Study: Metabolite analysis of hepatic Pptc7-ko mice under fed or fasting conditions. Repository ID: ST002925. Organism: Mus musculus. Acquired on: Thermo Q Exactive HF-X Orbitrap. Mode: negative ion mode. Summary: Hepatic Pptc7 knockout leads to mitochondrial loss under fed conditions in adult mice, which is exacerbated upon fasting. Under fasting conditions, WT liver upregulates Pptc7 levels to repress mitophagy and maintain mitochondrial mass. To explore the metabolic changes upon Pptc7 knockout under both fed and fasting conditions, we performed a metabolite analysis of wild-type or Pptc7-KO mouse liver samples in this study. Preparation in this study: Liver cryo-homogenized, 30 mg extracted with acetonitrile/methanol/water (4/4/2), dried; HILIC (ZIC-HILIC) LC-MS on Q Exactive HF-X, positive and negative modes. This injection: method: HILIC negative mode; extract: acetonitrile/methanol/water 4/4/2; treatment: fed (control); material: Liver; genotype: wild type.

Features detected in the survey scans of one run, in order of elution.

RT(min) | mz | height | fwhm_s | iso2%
14.80 | 76.969 | 9.2e5 | 30 | -
14.81 | 120.037 | 8.0e5 | 26 | -
14.83 | 393.904 | 1.5e6 | 422 | -
14.83 | 84.950 | 1.4e6 | 11 | -
14.83 | 471.882 | 6.8e5 | 252 | -
14.89 | 140.985 | 1.0e6 | 9 | -
14.92 | 136.990 | 2.1e6 | 17 | -
14.92 | 451.875 | 7.5e5 | 179 | -
14.96 | 116.024 | 1.1e6 | 358 | -
15.00 | 154.876 | 1.5e6 | 4 | -
15.00 | 172.810 | 1.3e6 | 4 | -
15.00 | 155.124 | 9.7e5 | 4 | -
15.00 | 173.102 | 8.0e5 | 4 | -
15.00 | 140.908 | 8.0e5 | 4 | -
15.00 | 232.694 | 6.4e5 | 4 | -
15.00 | 141.123 | 5.0e5 | 4 | -
15.02 | 96.969 | 1.3e6 | 5 | -
15.02 | 88.039 | 1.2e6 | 16 | -
15.05 | 76.969 | 8.3e5 | 7 | -
15.07 | 88.039 | 1.5e6 | 5 | -
15.09 | 154.966 | 7.0e5 | 29 | -
15.09 | 172.916 | 5.6e5 | 15 | -
15.11 | 414.874 | 4.8e5 | 109 | -
15.12 | 101.023 | 1.6e6 | 34 | -
15.12 | 84.950 | 1.4e6 | 14 | -
15.14 | 155.038 | 6.2e5 | 10 | -
15.15 | 155.128 | 5.8e5 | 5 | -
15.15 | 173.106 | 5.0e5 | 4 | -
15.17 | 96.969 | 1.2e6 | 12 | -
15.18 | 114.935 | 4.8e5 | 8 | -
15.20 | 172.998 | 5.7e5 | 14 | -
15.22 | 91.029 | 1.0e6 | 14 | -
15.23 | 155.124 | 5.4e5 | 2 | -
15.24 | 136.990 | 2.1e6 | 21 | -
15.27 | 101.023 | 1.9e6 | 35 | -
15.27 | 88.039 | 1.5e6 | 62 | -
15.30 | 156.943 | 8.2e5 | 464 | -
15.34 | 120.037 | 8.3e5 | 79 | -
15.36 | 136.990 | 2.2e6 | 5 | -
15.36 | 114.935 | 5.2e5 | 5 | -
15.38 | 84.950 | 1.4e6 | 11 | -
15.40 | 155.037 | 6.1e5 | 8 | -
15.44 | 96.969 | 1.2e6 | 7 | -
15.46 | 172.999 | 5.7e5 | 13 | -
15.48 | 76.969 | 8.8e5 | 7 | -
15.49 | 91.029 | 1.1e6 | 37 | -
15.50 | 154.966 | 7.2e5 | 50 | -
15.50 | 172.916 | 5.4e5 | 19 | -
15.53 | 155.036 | 7.0e5 | 20 | -
15.53 | 136.935 | 5.1e5 | 18 | -
15.55 | 154.876 | 1.2e6 | 7 | -
15.55 | 172.810 | 9.2e5 | 7 | -
15.55 | 155.124 | 6.4e5 | 4 | -
15.55 | 173.102 | 5.0e5 | 4 | -
15.56 | 76.969 | 9.5e5 | 36 | -
15.57 | 84.950 | 1.4e6 | 6 | -
15.58 | 140.985 | 1.1e6 | 6 | -
15.60 | 96.969 | 1.2e6 | 48 | -
15.60 | 172.914 | 5.2e5 | 7 | -
15.64 | 154.876 | 1.8e6 | 3 | -
15.64 | 172.810 | 1.5e6 | 3 | -
15.64 | 155.124 | 1.0e6 | 3 | -
15.64 | 140.908 | 9.4e5 | 3 | -
15.64 | 173.102 | 9.1e5 | 2 | -
15.64 | 232.694 | 8.5e5 | 3 | -
15.64 | 470.885 | 8.5e5 | 253 | -
15.64 | 155.128 | 6.4e5 | 3 | -
15.64 | 173.000 | 5.6e5 | 3 | -
15.64 | 173.107 | 5.2e5 | 3 | -
15.64 | 141.123 | 5.0e5 | 3 | -
15.65 | 136.935 | 4.9e5 | 3 | -
15.68 | 114.935 | 5.0e5 | 8 | -
15.70 | 155.036 | 6.9e5 | 21 | -
15.73 | 84.950 | 1.5e6 | 11 | -
15.83 | 373.864 | 1.1e6 | 293 | -
15.83 | 492.799 | 6.5e5 | 186 | -
15.83 | 136.935 | 5.2e5 | 2 | -
15.84 | 140.985 | 1.1e6 | 7 | -
15.84 | 87.008 | 4.9e5 | 43 | -
15.85 | 84.950 | 1.4e6 | 26 | -
15.86 | 101.023 | 1.4e6 | 100 | -
15.89 | 353.857 | 4.9e5 | 243 | -
15.90 | 154.876 | 1.5e6 | 8 | -
15.90 | 172.810 | 1.2e6 | 8 | -
15.90 | 155.124 | 8.9e5 | 4 | -
15.90 | 140.908 | 7.7e5 | 8 | -
15.90 | 173.102 | 7.2e5 | 5 | -
15.94 | 688.713 | 9.3e5 | 232 | -
15.95 | 91.029 | 9.7e5 | 5 | -
15.95 | 287.911 | 8.2e5 | 397 | -
15.95 | 114.935 | 5.2e5 | 27 | -
15.96 | 630.744 | 1.1e6 | 250 | -
15.98 | 140.985 | 1.1e6 | 11 | -
15.98 | 235.921 | 9.5e5 | 367 | -
15.99 | 172.917 | 6.1e5 | 26 | -
15.99 | 140.908 | 5.8e5 | 3 | -
16.03 | 155.124 | 8.5e5 | 6 | -
16.03 | 173.102 | 7.1e5 | 6 | -
16.03 | 232.694 | 7.0e5 | 2 | -
16.03 | 155.128 | 5.6e5 | 6 | -
16.11 | 155.128 | 5.4e5 | 3 | -
16.13 | 95.979 | 1.2e6 | 96 | -
16.13 | 91.029 | 1.0e6 | 9 | -
16.14 | 136.990 | 2.4e6 | 49 | -
16.15 | 155.037 | 6.4e5 | 6 | -
16.15 | 173.000 | 5.1e5 | 12 | -
16.16 | 469.885 | 3.0e6 | 399 | -
16.16 | 315.927 | 2.6e6 | 534 | -
16.16 | 490.802 | 2.0e6 | 308 | -
16.16 | 413.824 | 1.0e6 | 178 | -
16.16 | 442.866 | 5.1e5 | 64 | -
16.17 | 210.931 | 4.4e6 | 476 | -
16.17 | 432.832 | 2.4e6 | 332 | -
16.17 | 288.909 | 2.4e6 | 443 | -
16.17 | 628.746 | 2.3e6 | 286 | -
16.17 | 551.769 | 1.8e6 | 226 | -
16.17 | 352.857 | 1.7e6 | 336 | -
16.17 | 552.767 | 1.4e6 | 154 | -
16.17 | 294.942 | 1.4e6 | 485 | -
16.17 | 366.886 | 7.8e5 | 183 | -
16.17 | 155.124 | 7.3e5 | 7 | -
16.17 | 610.790 | 6.1e5 | 30 | -
16.17 | 173.102 | 5.5e5 | 8 | -
16.18 | 154.965 | 7.5e5 | 23 | -
16.18 | 474.840 | 6.2e5 | 100 | -
16.18 | 172.915 | 5.8e5 | 5 | -
16.19 | 214.968 | 8.0e5 | 487 | -
16.19 | 155.128 | 5.6e5 | 5 | -
16.20 | 154.876 | 1.3e6 | 9 | -
16.20 | 172.810 | 1.1e6 | 6 | -
16.20 | 140.907 | 6.8e5 | 9 | -
16.20 | 232.694 | 5.6e5 | 7 | -
16.21 | 91.029 | 1.0e6 | 11 | -
16.22 | 84.950 | 1.2e6 | 6 | -
16.23 | 136.990 | 2.1e6 | 3 | -
16.25 | 155.036 | 7.2e5 | 17 | -
16.28 | 103.039 | 6.6e5 | 114 | -
16.28 | 136.935 | 5.1e5 | 35 | -
16.30 | 155.036 | 7.3e5 | 29 | -
16.32 | 120.037 | 8.3e5 | 31 | -
16.34 | 136.990 | 2.3e6 | 17 | -
16.34 | 96.969 | 9.6e5 | 31 | -
16.35 | 154.876 | 1.3e6 | 8 | -
16.36 | 76.969 | 9.4e5 | 7 | -
16.38 | 294.888 | 3.9e6 | 425 | -
16.39 | 140.985 | 9.9e5 | 3 | -
16.44 | 509.812 | 2.5e6 | 307 | -
16.44 | 274.879 | 1.2e6 | 426 | -
16.44 | 140.985 | 8.9e5 | 3 | -
16.44 | 433.831 | 6.3e5 | 287 | -
16.45 | 95.979 | 1.1e6 | 14 | -
16.54 | 154.876 | 1.6e6 | 2 | -
16.54 | 172.810 | 1.3e6 | 3 | -
16.54 | 140.985 | 1.0e6 | 5 | -
16.54 | 155.124 | 9.3e5 | 3 | -
16.54 | 140.907 | 7.5e5 | 4 | -
16.55 | 154.967 | 6.2e5 | 9 | -
16.55 | 172.917 | 5.3e5 | 9 | -
16.57 | 154.876 | 1.2e6 | 2 | -
16.58 | 136.990 | 2.3e6 | 12 | -
16.59 | 76.969 | 9.0e5 | 8 | -
16.60 | 295.887 | 6.6e5 | 318 | -
16.61 | 140.985 | 1.2e6 | 5 | -
16.61 | 154.965 | 7.3e5 | 9 | -
16.61 | 172.915 | 5.9e5 | 9 | -
16.62 | 155.128 | 5.1e5 | 11 | -
16.65 | 155.124 | 1.0e6 | 2 | -
16.65 | 173.103 | 7.8e5 | 2 | -
16.67 | 95.979 | 1.1e6 | 10 | -
16.68 | 172.998 | 5.9e5 | 12 | -
16.71 | 103.039 | 7.1e5 | 48 | -
16.72 | 510.810 | 2.0e6 | 300 | -
16.76 | 140.985 | 1.1e6 | 11 | -
16.76 | 175.953 | 5.7e5 | 510 | -
16.77 | 154.876 | 1.5e6 | 6 | -
16.77 | 155.946 | 1.4e6 | 458 | -
16.77 | 172.810 | 1.2e6 | 5 | -
16.77 | 140.907 | 7.1e5 | 6 | -
16.77 | 155.128 | 6.6e5 | 8 | -
16.78 | 232.694 | 6.3e5 | 5 | -
16.83 | 136.935 | 5.3e5 | 26 | -
16.84 | 120.037 | 7.8e5 | 10 | -
16.84 | 511.809 | 6.3e5 | 122 | -
16.84 | 550.769 | 4.1e6 | 286 | -
16.84 | 448.846 | 3.2e6 | 335 | -
16.84 | 412.824 | 3.1e6 | 297 | -
16.84 | 293.945 | 2.0e6 | 462 | -
16.84 | 629.746 | 1.1e6 | 223 | -
16.84 | 414.821 | 7.2e5 | 252 | -
16.84 | 553.766 | 5.3e5 | 88 | -
16.86 | 96.969 | 8.8e5 | 7 | -
16.87 | 172.917 | 5.1e5 | 12 | -
16.92 | 84.950 | 1.4e6 | 47 | -
16.93 | 234.975 | 2.0e6 | 487 | -
16.93 | 209.934 | 1.2e6 | 459 | -
16.94 | 154.876 | 1.5e6 | 4 | -
16.94 | 172.810 | 1.1e6 | 4 | -
16.94 | 155.036 | 7.7e5 | 28 | -
16.94 | 154.967 | 6.2e5 | 13 | -
16.94 | 232.694 | 5.6e5 | 4 | -
